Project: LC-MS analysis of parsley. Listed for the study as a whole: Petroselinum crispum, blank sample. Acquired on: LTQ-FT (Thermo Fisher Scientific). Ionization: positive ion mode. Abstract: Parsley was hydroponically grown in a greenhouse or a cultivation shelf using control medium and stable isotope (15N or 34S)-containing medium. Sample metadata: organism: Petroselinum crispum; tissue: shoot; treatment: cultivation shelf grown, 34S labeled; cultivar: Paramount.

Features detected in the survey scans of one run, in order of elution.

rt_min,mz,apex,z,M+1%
44.16,515.1248,7.4e4,-,-
44.16,419.1900,7.1e4,-,-
44.16,715.1468,6.8e4,-,-
44.16,449.1080,5.9e4,-,-
44.16,383.1696,4.8e4,-,-
44.16,827.3386,4.3e4,-,-
44.16,464.2485,4.0e4,-,-
44.16,387.1998,3.8e4,-,-
44.16,1065.2699,3.7e4,-,-
44.16,475.1457,3.0e4,-,-
44.16,391.2870,2.0e4,-,-
44.24,465.1020,9.3e4,-,-
44.24,635.2726,8.7e4,1,41
44.24,615.2664,7.7e4,-,-
44.24,617.2622,6.0e4,-,-
44.24,653.2819,4.5e4,1,47
44.24,363.1643,4.3e4,-,-
44.24,457.1500,3.2e4,-,-
44.24,725.1543,2.2e4,-,-
44.31,339.0922,8.5e4,-,-
44.31,377.1440,6.8e4,-,-
44.31,274.1284,4.5e4,-,-
44.31,623.2779,3.5e4,-,-
44.31,395.1543,3.3e4,-,-
44.31,615.7916,2.1e4,-,-
44.31,945.4283,2.0e4,-,-
44.38,685.4004,1.1e5,-,-
44.38,333.1903,4.6e4,-,-
44.38,857.3977,4.2e4,-,-
44.38,673.2185,3.4e4,-,-
44.38,406.2053,2.5e4,-,-
44.38,321.0817,2.5e4,-,-
44.43,550.3225,1.3e5,-,-
44.43,475.2159,8.8e4,-,-
44.43,211.1692,6.6e4,-,-
44.43,693.2751,4.6e4,-,-
44.49,776.2386,1.1e5,-,-
44.49,457.2431,7.7e4,-,-
44.49,367.1591,7.7e4,-,-
44.49,637.1424,6.5e4,-,-
